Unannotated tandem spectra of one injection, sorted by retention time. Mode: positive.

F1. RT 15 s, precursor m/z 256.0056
198.939[1.00]; 214.918[0.79]; 216.950[0.48]; 219.998[0.38]
232.924[0.33]; 108.016[0.30]; 196.025[0.29]; 250.061[0.28]
195.034[0.25]; 224.997[0.25]; 234.055[0.25]; 181.019[0.25]
199.941[0.24]; 200.257[0.24]; 151.978[0.24]; 152.949[0.24]
212.895[0.23]; 196.970[0.22]; 165.999[0.22]; 215.981[0.22]
122.925[0.21]; 211.973[0.21]

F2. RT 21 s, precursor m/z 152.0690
119.015[1.00]; 128.986[0.98]; 110.976[0.83]; 112.065[0.60]
133.034[0.60]; 104.955[0.59]; 110.010[0.55]; 117.093[0.55]
145.017[0.55]; 98.972[0.53]; 129.026[0.52]; 135.038[0.51]
150.059[0.42]; 146.998[0.37]; 136.069[0.36]; 136.932[0.29]
128.868[0.21]

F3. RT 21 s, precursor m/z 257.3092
130.051[1.00]; 139.038[0.52]; 173.014[0.48]; 191.028[0.45]
240.158[0.45]; 146.055[0.44]; 239.145[0.43]; 128.990[0.41]
211.029[0.41]; 160.997[0.37]; 219.032[0.37]; 255.118[0.36]
133.094[0.34]; 197.079[0.34]; 124.979[0.33]; 188.015[0.30]
231.178[0.30]; 205.126[0.28]; 175.997[0.27]; 212.918[0.23]
212.967[0.18]

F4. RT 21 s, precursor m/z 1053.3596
922.011[1.00]; 923.012[0.45]; 749.416[0.22]; 359.757[0.21]
413.933[0.21]; 716.500[0.21]; 799.977[0.21]; 833.072[0.21]
341.933[0.20]; 741.940[0.19]; 789.984[0.19]; 210.048[0.18]
606.190[0.18]; 341.095[0.18]; 912.350[0.18]; 765.549[0.17]
792.796[0.17]; 513.862[0.17]; 1012.784[0.15]; 510.943[0.14]
754.720[0.14]; 882.784[0.13]

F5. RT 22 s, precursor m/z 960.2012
730.839[1.00]; 334.847[0.96]; 824.051[0.93]; 823.018[0.72]
133.092[0.69]; 201.045[0.69]; 425.333[0.69]; 530.791[0.69]
745.765[0.69]; 828.919[0.65]; 826.709[0.63]; 689.872[0.59]
705.581[0.57]; 419.008[0.56]; 620.579[0.56]; 829.274[0.56]
416.974[0.50]; 527.148[0.50]; 702.313[0.44]; 335.900[0.43]
836.550[0.43]; 717.704[0.41]

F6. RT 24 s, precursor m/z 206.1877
128.957[1.00]; 186.988[0.89]; 113.966[0.81]; 186.964[0.78]
188.127[0.68]; 144.981[0.67]; 100.933[0.62]; 187.983[0.60]
188.023[0.56]; 145.932[0.52]; 159.966[0.49]; 174.086[0.37]

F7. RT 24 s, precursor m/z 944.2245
680.954[1.00]; 411.019[0.79]; 746.771[0.79]; 830.506[0.79]
307.074[0.77]; 610.002[0.73]; 675.746[0.71]; 804.904[0.68]
380.204[0.66]; 708.899[0.66]; 361.026[0.64]; 319.968[0.59]
662.006[0.57]; 808.034[0.57]; 123.044[0.55]; 735.451[0.54]
517.811[0.45]; 899.982[0.43]; 493.925[0.41]; 776.144[0.38]
756.656[0.27]; 461.124[0.09]

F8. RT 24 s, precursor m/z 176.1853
138.117[1.00]; 133.007[0.63]; 158.962[0.52]; 158.004[0.49]
100.111[0.47]; 124.117[0.46]; 157.085[0.46]; 159.114[0.45]
141.088[0.44]; 159.964[0.44]; 116.010[0.43]; 131.000[0.42]
140.105[0.42]; 158.069[0.42]; 174.117[0.41]; 129.112[0.40]
131.999[0.40]; 135.105[0.36]; 159.014[0.33]; 159.072[0.32]
158.112[0.15]; 107.091[0.14]

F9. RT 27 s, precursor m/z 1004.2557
943.983[1.00]; 944.993[0.60]; 760.048[0.39]; 272.071[0.38]
896.559[0.34]; 770.307[0.33]; 743.507[0.31]; 949.484[0.31]
323.076[0.29]; 383.092[0.29]; 711.991[0.28]; 913.505[0.28]
871.136[0.26]; 381.108[0.26]; 534.446[0.24]; 887.046[0.24]
812.849[0.22]; 717.598[0.21]; 725.792[0.17]; 903.142[0.17]
944.310[0.12]; 307.859[0.12]

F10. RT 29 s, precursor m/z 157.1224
113.964[1.00]; 131.997[0.97]; 117.934[0.95]; 116.940[0.92]
155.106[0.88]; 130.877[0.87]; 116.977[0.75]; 128.948[0.74]
97.063[0.72]; 150.030[0.70]; 107.009[0.64]; 141.962[0.62]
155.070[0.62]; 128.970[0.20]

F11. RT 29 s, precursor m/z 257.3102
239.145[1.00]; 123.989[0.69]; 185.929[0.58]; 197.074[0.52]
111.115[0.44]; 184.986[0.44]; 255.123[0.40]; 170.012[0.35]
223.130[0.32]; 172.198[0.21]; 140.878[0.18]; 187.920[0.13]
242.827[0.13]; 213.921[0.08]

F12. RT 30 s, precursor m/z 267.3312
209.081[1.00]; 265.138[0.93]; 135.041[0.88]; 186.972[0.84]
187.037[0.82]; 138.965[0.79]; 173.006[0.77]; 179.115[0.75]
245.161[0.75]; 161.025[0.74]; 231.136[0.72]; 149.076[0.68]
248.129[0.68]; 134.941[0.67]; 128.112[0.61]; 246.880[0.58]
166.941[0.54]; 195.020[0.47]; 206.977[0.46]; 204.175[0.44]
209.120[0.42]

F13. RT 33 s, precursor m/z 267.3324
200.009[1.00]; 198.030[0.85]; 95.084[0.84]; 170.040[0.76]
249.143[0.64]; 130.998[0.62]; 158.919[0.60]; 186.899[0.58]
246.999[0.56]; 248.013[0.53]; 221.004[0.40]; 145.867[0.35]
111.008[0.33]

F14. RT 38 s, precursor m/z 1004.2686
943.986[1.00]; 942.684[0.36]; 371.237[0.34]; 794.410[0.33]
797.408[0.33]; 944.978[0.32]; 946.537[0.29]; 934.917[0.26]
538.151[0.25]; 613.787[0.25]; 705.116[0.25]; 897.596[0.24]
898.174[0.24]; 900.800[0.24]; 955.151[0.24]; 670.074[0.23]
922.989[0.22]; 701.897[0.22]; 922.802[0.22]; 623.636[0.21]
970.010[0.19]; 944.114[0.17]

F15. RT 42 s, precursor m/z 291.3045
273.218[1.00]; 160.133[0.88]; 162.011[0.79]; 136.095[0.72]
161.139[0.67]; 210.039[0.67]; 228.969[0.64]; 254.193[0.63]
274.218[0.57]; 247.052[0.55]; 147.054[0.52]; 252.973[0.51]
240.923[0.49]; 112.075[0.48]; 148.074[0.42]; 233.115[0.40]
244.121[0.13]

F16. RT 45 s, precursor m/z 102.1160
87.221[1.00]

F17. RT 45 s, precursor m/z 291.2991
160.135[1.00]; 273.217[0.74]; 142.126[0.29]; 165.052[0.29]
289.168[0.28]; 161.066[0.27]; 289.222[0.27]; 289.289[0.26]
230.124[0.25]; 247.982[0.25]; 98.097[0.22]; 276.192[0.20]
155.015[0.16]; 132.109[0.14]; 140.039[0.12]; 160.939[0.12]
162.851[0.12]

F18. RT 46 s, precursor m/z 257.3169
193.116[1.00]; 160.047[0.66]; 255.037[0.66]; 215.201[0.45]
132.952[0.44]; 201.176[0.42]; 255.122[0.40]; 195.108[0.16]

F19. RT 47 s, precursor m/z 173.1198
171.069[1.00]; 92.860[0.74]; 131.949[0.67]; 116.979[0.59]
155.072[0.56]; 171.137[0.50]; 157.997[0.39]

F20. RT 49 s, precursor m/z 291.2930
160.133[1.00]; 193.996[0.40]; 211.816[0.37]; 140.107[0.36]
183.972[0.36]; 251.235[0.31]; 156.097[0.27]; 273.208[0.26]
251.961[0.22]; 146.165[0.13]

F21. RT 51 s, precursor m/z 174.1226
151.023[1.00]; 152.000[0.98]; 172.070[0.76]; 97.063[0.75]
122.943[0.75]; 157.091[0.73]; 158.005[0.66]; 158.122[0.66]
158.960[0.63]; 91.091[0.59]; 102.090[0.54]; 141.093[0.54]
156.963[0.32]

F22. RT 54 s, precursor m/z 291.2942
160.132[1.00]; 149.025[0.46]; 142.121[0.40]; 141.107[0.35]
289.207[0.35]; 147.994[0.35]; 273.217[0.34]; 231.984[0.32]
230.124[0.31]; 243.081[0.28]; 260.053[0.28]; 249.878[0.28]
289.120[0.28]; 253.017[0.24]; 248.000[0.24]; 289.178[0.23]
234.149[0.09]; 270.887[0.09]; 278.179[0.04]

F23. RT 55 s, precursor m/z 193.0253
167.971[1.00]; 170.989[0.72]; 85.028[0.65]; 143.996[0.57]
175.997[0.43]; 148.988[0.39]; 190.946[0.29]; 149.964[0.26]
190.995[0.25]

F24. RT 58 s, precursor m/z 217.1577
133.046[1.00]; 141.086[0.84]; 128.988[0.82]; 194.981[0.69]
190.990[0.67]; 127.934[0.59]; 199.252[0.37]; 197.129[0.27]

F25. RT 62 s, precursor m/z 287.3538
285.283[1.00]; 125.099[0.44]; 113.858[0.41]; 211.081[0.35]
127.995[0.34]; 230.891[0.32]; 149.131[0.29]; 104.078[0.20]
244.933[0.08]

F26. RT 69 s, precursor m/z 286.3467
147.052[1.00]; 126.089[0.91]; 154.975[0.83]; 201.184[0.72]
187.170[0.67]; 192.975[0.63]; 163.150[0.59]; 267.138[0.52]
284.289[0.50]; 267.229[0.48]; 267.190[0.39]; 77.961[0.09]

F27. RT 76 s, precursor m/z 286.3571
259.021[1.00]; 245.086[0.98]; 275.122[0.94]; 240.226[0.76]
173.155[0.72]; 228.999[0.72]; 247.043[0.72]; 239.930[0.70]
258.177[0.68]; 269.974[0.68]; 167.144[0.64]; 266.965[0.60]

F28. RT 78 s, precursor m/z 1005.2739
943.984[1.00]; 945.001[0.34]; 493.103[0.32]; 752.454[0.32]
784.983[0.30]; 419.815[0.28]; 540.855[0.27]; 838.876[0.27]
946.023[0.27]; 813.876[0.25]; 834.910[0.25]; 947.259[0.25]
452.911[0.21]; 789.914[0.21]; 836.861[0.17]; 945.258[0.12]
800.766[0.08]; 379.025[0.08]; 578.263[0.07]; 923.328[0.05]

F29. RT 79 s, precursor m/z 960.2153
858.911[1.00]; 906.446[0.72]; 774.870[0.67]; 557.815[0.63]
790.339[0.61]; 874.975[0.61]; 897.090[0.59]; 516.196[0.57]
868.706[0.52]; 900.018[0.48]; 307.263[0.39]; 415.197[0.28]
260.921[0.11]; 269.043[0.11]

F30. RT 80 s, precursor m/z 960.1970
97.963[1.00]; 871.812[0.76]; 221.087[0.73]; 616.057[0.58]
935.095[0.55]; 383.100[0.53]; 755.574[0.53]; 858.428[0.50]
832.762[0.45]; 719.780[0.35]; 746.984[0.32]; 680.321[0.24]
551.158[0.11]; 295.789[0.08]

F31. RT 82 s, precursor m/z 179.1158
142.097[1.00]; 121.970[0.78]; 144.936[0.73]; 158.962[0.73]
161.948[0.71]; 117.939[0.65]; 159.946[0.65]; 154.919[0.59]
139.959[0.20]

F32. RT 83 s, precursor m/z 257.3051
221.238[1.00]; 217.985[0.85]; 130.045[0.81]; 238.976[0.81]
223.091[0.77]; 232.939[0.66]; 196.122[0.50]; 187.977[0.47]
241.947[0.32]; 193.004[0.21]; 186.912[0.19]; 137.062[0.15]
218.797[0.08]

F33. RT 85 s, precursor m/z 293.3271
160.134[1.00]; 123.044[0.39]; 156.901[0.38]; 205.993[0.38]
139.038[0.37]; 162.130[0.36]; 161.139[0.35]; 273.224[0.31]
134.928[0.31]; 182.991[0.24]; 181.085[0.21]; 233.085[0.16]
291.076[0.15]; 255.870[0.13]; 180.163[0.11]; 242.166[0.11]
142.119[0.06]

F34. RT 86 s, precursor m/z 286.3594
212.011[1.00]; 225.111[0.68]; 255.982[0.67]; 187.168[0.65]
173.158[0.63]; 210.189[0.60]; 260.950[0.57]; 135.078[0.35]
241.944[0.35]; 256.096[0.12]

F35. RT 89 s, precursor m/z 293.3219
291.088[1.00]; 160.132[0.92]; 181.187[0.90]; 138.850[0.83]
232.958[0.83]; 139.040[0.76]; 124.046[0.75]; 112.109[0.70]
291.232[0.70]; 161.061[0.65]; 232.035[0.64]; 273.217[0.62]
235.045[0.59]; 188.217[0.56]; 101.059[0.51]; 131.910[0.51]
140.044[0.51]; 161.134[0.51]; 251.100[0.49]; 220.989[0.48]
290.981[0.48]; 242.012[0.44]

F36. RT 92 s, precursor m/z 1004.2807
943.993[1.00]; 779.279[0.27]; 815.682[0.23]; 752.961[0.21]
945.006[0.20]; 971.175[0.20]; 977.659[0.20]; 590.890[0.19]
721.077[0.19]; 622.245[0.18]; 946.983[0.17]; 720.964[0.17]
948.368[0.17]; 693.367[0.16]; 865.419[0.16]; 946.004[0.16]
808.973[0.16]; 563.690[0.15]; 780.863[0.15]; 478.878[0.15]
905.607[0.13]; 783.712[0.13]

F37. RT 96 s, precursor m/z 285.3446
117.095[1.00]; 223.100[0.91]; 283.157[0.89]; 230.000[0.86]
173.079[0.79]; 167.142[0.75]; 247.240[0.75]; 212.805[0.74]
97.099[0.72]; 177.163[0.72]; 233.104[0.68]; 242.982[0.68]
152.966[0.67]; 169.097[0.67]; 206.085[0.67]; 228.864[0.60]
236.999[0.53]; 243.232[0.51]; 264.863[0.51]; 135.120[0.49]
181.951[0.37]; 225.105[0.30]

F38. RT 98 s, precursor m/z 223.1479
141.958[1.00]; 81.964[0.51]; 159.965[0.49]; 177.988[0.48]
180.088[0.47]; 184.986[0.45]; 201.128[0.43]; 143.109[0.42]
162.965[0.42]; 182.989[0.41]; 207.068[0.41]; 98.911[0.40]
118.036[0.40]; 205.029[0.40]; 221.143[0.39]; 177.007[0.35]
183.105[0.35]; 181.927[0.32]; 207.114[0.32]; 139.047[0.31]
177.107[0.31]; 126.948[0.29]

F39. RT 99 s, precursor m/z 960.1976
847.278[1.00]; 875.482[0.91]; 829.917[0.89]; 842.004[0.74]
885.715[0.74]; 850.849[0.72]; 881.462[0.72]; 504.131[0.70]
767.848[0.68]; 135.002[0.64]; 499.526[0.62]; 674.863[0.62]
849.950[0.59]; 785.927[0.57]; 870.362[0.53]; 878.540[0.49]
716.043[0.47]; 909.643[0.47]; 575.969[0.45]; 874.835[0.42]
866.767[0.40]; 872.000[0.25]

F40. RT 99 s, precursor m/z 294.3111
160.131[1.00]; 261.912[0.41]; 152.931[0.38]; 115.065[0.35]
250.983[0.35]; 128.947[0.35]; 100.074[0.34]; 292.087[0.34]
248.057[0.33]; 204.008[0.32]; 229.955[0.32]; 277.175[0.32]
274.226[0.31]; 250.035[0.29]; 271.874[0.27]; 177.929[0.27]
188.892[0.23]; 265.022[0.23]; 283.167[0.23]; 238.247[0.20]
291.986[0.20]; 282.093[0.19]

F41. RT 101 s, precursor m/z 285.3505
193.994[1.00]; 245.083[1.00]; 243.102[0.94]; 283.150[0.82]
173.158[0.80]; 128.958[0.67]; 225.221[0.67]; 234.890[0.67]
221.969[0.63]; 240.994[0.61]; 236.166[0.29]

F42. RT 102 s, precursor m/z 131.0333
113.964[1.00]; 90.953[0.28]; 111.085[0.28]; 129.001[0.27]
110.976[0.25]; 114.098[0.20]; 114.909[0.16]; 102.032[0.07]

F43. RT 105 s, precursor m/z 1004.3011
943.987[1.00]; 887.396[0.30]; 321.244[0.28]; 414.937[0.28]
439.420[0.26]; 742.531[0.23]; 764.641[0.22]; 945.949[0.22]
462.826[0.22]; 833.807[0.21]; 853.037[0.21]; 888.961[0.20]
156.948[0.19]; 407.417[0.18]; 945.998[0.18]; 518.985[0.16]
770.009[0.16]; 719.102[0.15]; 923.001[0.15]; 944.972[0.14]
413.083[0.09]; 947.474[0.08]

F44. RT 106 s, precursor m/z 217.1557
144.080[1.00]; 198.005[0.33]; 131.002[0.31]; 145.082[0.31]
141.091[0.30]; 175.116[0.23]; 174.990[0.21]

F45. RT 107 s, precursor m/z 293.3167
160.133[1.00]; 139.037[0.81]; 291.088[0.77]; 123.044[0.43]
273.212[0.38]; 277.314[0.35]; 153.054[0.31]; 291.245[0.30]
160.009[0.29]; 161.055[0.28]; 250.980[0.28]; 161.146[0.27]
221.081[0.25]; 289.313[0.24]; 267.027[0.23]; 181.959[0.22]
238.966[0.22]; 291.218[0.22]; 142.120[0.21]; 140.039[0.20]
249.193[0.20]; 204.921[0.20]

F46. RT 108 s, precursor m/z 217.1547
202.023[1.00]; 170.978[0.96]; 215.087[0.76]; 199.919[0.73]
108.072[0.69]; 138.096[0.65]; 163.153[0.60]; 186.923[0.11]

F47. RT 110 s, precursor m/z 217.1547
183.102[1.00]; 167.106[0.71]; 215.086[0.68]; 201.116[0.66]
194.940[0.63]; 123.038[0.62]; 174.993[0.60]; 78.909[0.51]
146.909[0.48]; 185.885[0.46]; 174.972[0.45]; 212.034[0.43]
100.135[0.42]; 180.994[0.40]; 127.069[0.25]; 201.204[0.17]
167.846[0.08]

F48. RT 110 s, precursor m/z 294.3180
160.132[1.00]; 124.097[0.45]; 142.124[0.38]; 182.873[0.37]
81.113[0.36]; 231.215[0.33]; 191.029[0.33]; 292.234[0.32]
243.006[0.28]; 159.969[0.27]; 189.054[0.23]; 237.112[0.23]
82.087[0.19]; 280.058[0.07]; 235.091[0.06]

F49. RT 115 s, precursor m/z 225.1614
223.091[1.00]; 113.964[0.69]; 211.174[0.44]; 157.991[0.35]
184.987[0.33]; 163.102[0.33]; 109.104[0.32]; 201.015[0.31]
183.967[0.30]; 184.968[0.30]; 209.146[0.30]; 165.021[0.29]
111.981[0.28]; 204.924[0.28]; 191.934[0.28]; 163.072[0.26]
169.999[0.26]; 181.117[0.26]; 185.926[0.26]; 184.945[0.25]
143.956[0.24]; 130.945[0.23]

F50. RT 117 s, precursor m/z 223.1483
141.961[1.00]; 123.960[0.71]; 181.997[0.68]; 189.130[0.68]
179.960[0.61]; 162.001[0.60]; 139.964[0.58]; 144.147[0.56]
113.985[0.52]; 182.981[0.51]; 153.008[0.47]; 97.967[0.46]
143.953[0.45]; 179.101[0.45]; 166.957[0.32]; 75.925[0.28]
131.908[0.25]; 152.961[0.19]

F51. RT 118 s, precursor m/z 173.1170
111.104[1.00]; 113.985[0.85]; 115.037[0.80]; 152.037[0.80]
171.062[0.71]; 140.973[0.68]; 171.093[0.65]; 131.997[0.62]
133.931[0.58]; 113.941[0.51]; 156.983[0.48]; 149.939[0.47]
111.153[0.18]

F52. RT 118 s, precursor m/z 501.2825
387.000[1.00]; 379.084[0.94]; 382.275[0.89]; 369.931[0.87]
277.961[0.85]; 406.939[0.85]; 331.832[0.79]; 361.117[0.79]
240.991[0.77]; 230.930[0.75]; 406.073[0.75]; 221.075[0.73]
366.187[0.73]; 367.021[0.69]; 373.930[0.69]; 442.831[0.67]
439.971[0.62]; 437.878[0.60]; 200.930[0.52]; 344.030[0.52]
421.983[0.52]; 383.268[0.50]

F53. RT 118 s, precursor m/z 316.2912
159.044[1.00]; 104.944[0.98]; 139.035[0.94]; 136.074[0.87]
216.121[0.85]; 311.912[0.81]; 128.965[0.66]; 132.091[0.15]

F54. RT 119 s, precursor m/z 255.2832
232.011[1.00]; 244.158[1.00]; 120.144[0.89]; 252.941[0.88]
164.960[0.72]; 193.974[0.70]; 156.988[0.61]; 141.155[0.59]
194.906[0.52]; 239.148[0.50]; 211.024[0.48]; 173.003[0.44]
216.036[0.28]

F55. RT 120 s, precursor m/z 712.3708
289.067[1.00]; 259.060[0.53]; 635.202[0.50]; 559.159[0.43]
652.834[0.42]; 165.059[0.40]; 503.987[0.38]; 581.065[0.38]
644.927[0.32]; 438.924[0.31]; 427.095[0.29]; 555.032[0.29]
596.825[0.27]; 649.985[0.27]; 563.946[0.24]; 692.116[0.23]
301.069[0.18]; 673.348[0.17]; 517.114[0.11]; 433.033[0.05]

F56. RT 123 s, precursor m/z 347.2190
185.079[1.00]; 153.054[0.50]; 154.059[0.44]; 272.869[0.41]
302.040[0.38]; 178.070[0.37]; 179.029[0.33]; 202.875[0.32]
328.683[0.32]; 155.065[0.31]; 237.216[0.30]; 110.039[0.30]
118.865[0.30]; 139.040[0.28]; 230.891[0.28]; 233.872[0.28]
327.047[0.28]; 179.144[0.25]; 301.065[0.25]; 289.147[0.23]
325.071[0.22]; 177.868[0.22]

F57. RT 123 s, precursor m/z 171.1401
130.972[1.00]; 141.053[0.89]; 169.051[0.88]; 132.006[0.80]
122.972[0.70]; 123.080[0.66]; 111.123[0.59]; 140.058[0.32]
127.034[0.29]

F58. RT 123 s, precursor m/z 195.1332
101.941[1.00]; 161.058[0.98]; 81.088[0.86]; 121.060[0.86]
175.069[0.86]; 162.912[0.82]; 133.083[0.78]; 95.861[0.69]
134.094[0.45]; 161.093[0.41]

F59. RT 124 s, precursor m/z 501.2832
137.071[1.00]; 175.037[0.96]; 285.112[0.92]; 311.986[0.88]
366.929[0.88]; 323.248[0.83]; 309.009[0.81]; 191.984[0.75]
228.939[0.75]; 301.069[0.75]; 481.224[0.63]; 229.011[0.48]
339.220[0.44]; 484.840[0.42]

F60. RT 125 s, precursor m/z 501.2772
276.705[1.00]; 450.500[0.91]; 407.000[0.69]; 343.137[0.61]
181.088[0.59]; 310.964[0.59]; 413.257[0.56]; 137.058[0.55]
183.056[0.55]; 383.073[0.50]; 468.856[0.50]; 289.019[0.48]
107.139[0.47]; 278.980[0.47]; 353.984[0.47]; 339.044[0.41]
374.268[0.34]; 425.456[0.33]; 122.157[0.19]; 393.960[0.19]
373.410[0.16]; 211.957[0.08]

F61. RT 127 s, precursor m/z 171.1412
141.053[1.00]; 153.052[0.88]; 155.000[0.82]; 76.944[0.78]
127.072[0.78]; 169.049[0.76]; 89.908[0.74]; 126.060[0.70]
152.951[0.66]; 111.012[0.60]

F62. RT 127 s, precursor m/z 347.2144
185.080[1.00]; 153.058[0.35]; 186.082[0.33]; 125.059[0.27]
154.064[0.20]; 286.838[0.20]; 127.078[0.19]; 185.904[0.19]
257.979[0.19]; 115.950[0.19]; 155.065[0.18]; 110.033[0.17]
231.066[0.16]; 244.012[0.16]; 299.094[0.15]; 193.044[0.13]
263.033[0.13]; 270.151[0.13]; 215.858[0.12]; 205.246[0.07]
251.740[0.06]

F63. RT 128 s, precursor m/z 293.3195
160.134[1.00]; 139.033[0.35]; 161.138[0.31]; 142.126[0.24]
198.021[0.23]; 99.101[0.22]; 159.004[0.21]; 185.081[0.21]
231.039[0.19]; 275.109[0.19]; 231.075[0.17]; 273.231[0.16]
242.049[0.15]; 147.044[0.14]; 205.999[0.12]; 233.070[0.11]
282.079[0.04]

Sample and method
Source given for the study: Homo sapiens
Instrument: maXis
Data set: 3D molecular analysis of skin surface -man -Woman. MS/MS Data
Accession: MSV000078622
